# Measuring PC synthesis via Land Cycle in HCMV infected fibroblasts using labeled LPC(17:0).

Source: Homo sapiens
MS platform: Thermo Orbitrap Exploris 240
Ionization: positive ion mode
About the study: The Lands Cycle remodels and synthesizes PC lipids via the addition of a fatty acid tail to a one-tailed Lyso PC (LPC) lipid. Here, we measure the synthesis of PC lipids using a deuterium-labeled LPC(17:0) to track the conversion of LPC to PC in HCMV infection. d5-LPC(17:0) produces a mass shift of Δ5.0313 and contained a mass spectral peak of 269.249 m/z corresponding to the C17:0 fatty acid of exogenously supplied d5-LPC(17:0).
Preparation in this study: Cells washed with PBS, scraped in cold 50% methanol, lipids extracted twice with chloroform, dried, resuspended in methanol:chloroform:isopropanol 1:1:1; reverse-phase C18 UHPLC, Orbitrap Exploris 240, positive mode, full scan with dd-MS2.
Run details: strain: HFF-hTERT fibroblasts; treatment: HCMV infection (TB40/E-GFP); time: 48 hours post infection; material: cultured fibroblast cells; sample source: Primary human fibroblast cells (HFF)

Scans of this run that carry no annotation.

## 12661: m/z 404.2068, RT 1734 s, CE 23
115.937 = 87; 183.209 = 82; 349.265 = 91; 372.404 = 95; 375.309 = 100

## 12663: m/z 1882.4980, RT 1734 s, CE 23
185.177 = 68; 197.817 = 65; 202.089 = 100; 236.194 = 71; 254.832 = 65; 277.300 = 68; 390.987 = 71; 937.503 = 76; 1060.044 = 72; 1332.361 = 83; 1539.121 = 76

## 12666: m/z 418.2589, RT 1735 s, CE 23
51.446 = 79; 61.089 = 80; 62.788 = 94; 65.445 = 100; 70.796 = 87; 94.566 = 93; 117.995 = 85; 362.381 = 92

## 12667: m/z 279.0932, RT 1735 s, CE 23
50.033 = 5; 52.908 = 6; 96.047 = 6; 177.854 = 5; 228.961 = 11; 228.974 = 5; 279.093 = 100

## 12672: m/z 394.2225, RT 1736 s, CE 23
118.142 = 51; 228.962 = 100; 273.806 = 60; 383.674 = 55; 392.013 = 57

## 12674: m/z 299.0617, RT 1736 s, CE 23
51.069 = 98; 55.042 = 92; 66.077 = 88; 101.042 = 96; 107.107 = 99; 201.148 = 100

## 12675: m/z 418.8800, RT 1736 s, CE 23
50.810 = 98; 63.397 = 79; 69.807 = 94; 83.854 = 100; 114.896 = 89; 124.905 = 84; 189.497 = 84; 248.316 = 95; 361.890 = 94

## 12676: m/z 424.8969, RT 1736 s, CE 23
83.026 = 99; 83.029 = 85; 184.232 = 90; 271.209 = 100; 422.431 = 84

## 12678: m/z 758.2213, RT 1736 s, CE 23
88.978 = 4; 149.045 = 12; 167.055 = 9; 200.966 = 4; 202.089 = 9; 221.084 = 13; 225.043 = 11; 239.095 = 15; 281.052 = 37; 285.752 = 4; 295.104 = 7; 299.062 = 100; 341.019 = 8; 349.661 = 5; 355.069 = 38; 359.028 = 31; 415.036 = 48; 429.088 = 58; 432.312 = 5; 503.107 = 53; 583.495 = 5; 758.223 = 9

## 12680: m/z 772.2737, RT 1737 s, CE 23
80.948 = 100; 108.860 = 70; 239.096 = 63; 317.913 = 60; 351.755 = 64; 435.121 = 63; 469.903 = 67; 521.486 = 67; 540.021 = 70; 736.867 = 82

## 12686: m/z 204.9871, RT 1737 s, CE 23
88.978 = 22; 92.024 = 12; 94.984 = 14; 160.203 = 12; 204.987 = 100

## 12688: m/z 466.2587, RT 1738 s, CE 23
57.950 = 81; 98.931 = 89; 152.807 = 79; 190.012 = 90; 221.773 = 87; 302.820 = 100; 335.389 = 84; 421.898 = 99; 441.478 = 86

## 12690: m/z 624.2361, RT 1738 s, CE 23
95.099 = 89; 127.067 = 88; 165.131 = 98; 366.973 = 92; 388.345 = 76; 406.940 = 92; 416.289 = 100

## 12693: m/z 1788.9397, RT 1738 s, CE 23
151.954 = 48; 173.176 = 49; 177.733 = 43; 202.089 = 100; 228.967 = 62; 269.426 = 50; 350.027 = 48; 520.816 = 44; 581.899 = 47; 979.370 = 51; 1174.376 = 48

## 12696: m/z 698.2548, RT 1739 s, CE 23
153.160 = 92; 299.264 = 92; 315.961 = 88; 602.200 = 100

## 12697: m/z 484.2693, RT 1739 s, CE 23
60.996 = 51; 67.898 = 54; 202.089 = 100; 484.274 = 90

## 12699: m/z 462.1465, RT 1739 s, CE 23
76.012 = 86; 116.973 = 100; 315.064 = 91; 323.880 = 82

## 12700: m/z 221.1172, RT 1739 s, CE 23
49.917 = 6; 51.957 = 6; 52.916 = 7; 58.022 = 5; 58.025 = 5; 90.977 = 24; 94.099 = 6; 221.117 = 100

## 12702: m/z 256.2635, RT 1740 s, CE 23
166.087 = 1; 256.263 = 100

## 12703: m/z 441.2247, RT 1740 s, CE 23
88.978 = 4; 120.119 = 3; 128.116 = 3; 230.200 = 3; 264.729 = 4; 267.030 = 4; 441.224 = 100

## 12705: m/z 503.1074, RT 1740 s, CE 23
54.024 = 37; 79.992 = 37; 86.915 = 45; 149.045 = 44; 202.089 = 62; 281.051 = 65; 299.061 = 98; 304.805 = 39; 415.037 = 100; 481.589 = 41; 495.405 = 37

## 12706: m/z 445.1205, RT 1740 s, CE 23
50.255 = 76; 59.293 = 79; 72.289 = 81; 89.584 = 84; 96.391 = 88; 138.590 = 87; 167.224 = 87; 229.097 = 100; 302.823 = 95

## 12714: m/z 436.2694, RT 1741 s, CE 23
59.033 = 21; 94.857 = 20; 202.078 = 100; 203.081 = 29; 228.965 = 25; 245.178 = 21; 378.939 = 21

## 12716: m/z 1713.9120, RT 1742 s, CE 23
150.983 = 15; 151.147 = 17; 151.282 = 17; 166.997 = 15; 170.463 = 15; 171.907 = 15; 202.078 = 100; 228.968 = 68; 441.958 = 18; 487.466 = 16; 504.559 = 17; 791.087 = 18; 812.834 = 20; 947.074 = 18; 996.573 = 17; 1170.850 = 17; 1258.468 = 16; 1342.330 = 24; 1637.972 = 20; 1672.887 = 18

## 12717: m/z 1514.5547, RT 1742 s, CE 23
173.635 = 21; 202.078 = 100; 850.075 = 26; 920.592 = 22; 931.739 = 19

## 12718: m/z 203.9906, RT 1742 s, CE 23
59.075 = 14; 65.068 = 15; 88.978 = 15; 120.835 = 14; 202.077 = 96; 203.991 = 100

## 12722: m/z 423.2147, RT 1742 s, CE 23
80.039 = 8; 92.008 = 9; 183.130 = 8; 202.078 = 39; 388.970 = 8; 423.214 = 100

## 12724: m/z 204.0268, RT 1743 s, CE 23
60.916 = 15; 117.890 = 11; 202.078 = 81; 204.027 = 100

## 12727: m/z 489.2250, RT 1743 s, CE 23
78.113 = 5; 110.877 = 5; 162.001 = 5; 201.153 = 6; 202.078 = 34; 228.964 = 6; 418.997 = 6; 489.225 = 100

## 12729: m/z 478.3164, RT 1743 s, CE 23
75.014 = 15; 202.078 = 100; 228.966 = 16; 384.267 = 17

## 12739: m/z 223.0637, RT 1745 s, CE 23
76.884 = 24; 107.968 = 24; 151.182 = 24; 186.029 = 25; 202.089 = 47; 212.126 = 24; 212.799 = 25; 218.067 = 19; 218.084 = 21; 223.063 = 100

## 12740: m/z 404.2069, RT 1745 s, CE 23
123.936 = 18; 179.048 = 18; 228.966 = 100; 264.990 = 20; 338.869 = 22; 353.943 = 24

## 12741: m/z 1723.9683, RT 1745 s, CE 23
169.388 = 24; 194.953 = 25; 228.956 = 57; 228.972 = 100; 284.900 = 25; 310.126 = 30; 418.733 = 28; 472.344 = 27; 519.394 = 29; 561.056 = 29; 643.309 = 37; 1398.446 = 35; 1546.893 = 27

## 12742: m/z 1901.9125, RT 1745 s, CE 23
202.089 = 100; 203.714 = 46; 432.216 = 56; 439.990 = 52; 460.320 = 48; 709.025 = 52

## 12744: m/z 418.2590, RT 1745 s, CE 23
68.011 = 78; 79.972 = 77; 202.251 = 87; 225.921 = 78; 228.967 = 95; 281.110 = 81; 390.111 = 98; 411.382 = 100

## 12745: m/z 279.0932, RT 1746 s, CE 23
164.985 = 4; 186.970 = 4; 207.209 = 4; 228.958 = 6; 228.971 = 10; 279.093 = 100

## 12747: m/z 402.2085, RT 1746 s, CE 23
78.885 = 49; 202.089 = 100; 205.221 = 57; 228.966 = 64; 356.181 = 53

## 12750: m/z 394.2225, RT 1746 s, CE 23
141.161 = 66; 143.060 = 66; 202.089 = 100; 244.218 = 67; 371.961 = 66

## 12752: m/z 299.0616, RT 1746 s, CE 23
175.123 = 94; 207.873 = 100; 285.207 = 94

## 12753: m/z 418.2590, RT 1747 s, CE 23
88.978 = 27; 214.268 = 19; 228.963 = 100; 247.094 = 20; 256.982 = 19; 278.178 = 21; 296.295 = 20

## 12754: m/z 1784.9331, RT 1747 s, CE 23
192.829 = 73; 202.089 = 100; 206.666 = 76; 226.027 = 68; 237.275 = 66; 270.654 = 60; 283.272 = 69; 586.289 = 64; 668.624 = 68; 687.913 = 71; 987.278 = 68

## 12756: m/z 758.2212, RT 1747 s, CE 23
121.119 = 5; 149.045 = 14; 167.056 = 8; 179.149 = 5; 202.089 = 7; 221.085 = 17; 225.043 = 10; 228.966 = 5; 239.096 = 16; 281.051 = 37; 295.103 = 7; 299.061 = 100; 341.021 = 7; 345.231 = 6; 355.070 = 47; 359.029 = 36; 391.091 = 5; 415.036 = 43; 429.089 = 58; 503.107 = 62; 512.136 = 5; 525.997 = 6; 531.325 = 5; 758.219 = 8

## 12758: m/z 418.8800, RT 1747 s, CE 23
95.993 = 48; 103.084 = 61; 202.089 = 100; 205.857 = 53; 228.103 = 55; 228.970 = 98

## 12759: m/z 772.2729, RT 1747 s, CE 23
80.948 = 94; 144.914 = 70; 147.850 = 85; 221.085 = 100; 228.968 = 83; 379.032 = 82; 444.265 = 77; 607.434 = 89

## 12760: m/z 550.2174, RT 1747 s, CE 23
76.925 = 77; 112.123 = 80; 162.209 = 100; 308.135 = 72; 318.168 = 71; 428.231 = 81; 438.412 = 88; 536.535 = 77

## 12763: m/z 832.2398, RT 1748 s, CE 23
88.978 = 10; 220.193 = 10; 221.053 = 8; 221.085 = 14; 239.096 = 15; 244.288 = 8; 281.052 = 13; 299.062 = 22; 355.069 = 100; 415.036 = 11; 429.090 = 15; 630.096 = 10; 793.089 = 10

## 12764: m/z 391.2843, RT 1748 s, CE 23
56.895 = 96; 77.101 = 86; 96.135 = 100; 125.103 = 92; 181.845 = 89; 209.808 = 86; 228.967 = 96; 229.844 = 82; 243.155 = 82

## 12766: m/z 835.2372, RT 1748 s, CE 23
107.967 = 49; 190.897 = 47; 286.834 = 46; 355.072 = 97; 356.070 = 100

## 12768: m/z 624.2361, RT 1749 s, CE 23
120.884 = 89; 127.105 = 100; 199.874 = 76; 313.661 = 86; 326.912 = 84; 442.003 = 81; 518.978 = 86; 543.571 = 79

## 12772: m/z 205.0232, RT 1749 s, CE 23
88.978 = 16; 205.023 = 100

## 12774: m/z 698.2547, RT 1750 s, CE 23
179.932 = 68; 190.899 = 64; 218.170 = 67; 221.085 = 62; 228.969 = 100; 230.051 = 69; 247.921 = 84; 440.407 = 59; 528.842 = 60; 613.993 = 68; 657.956 = 59
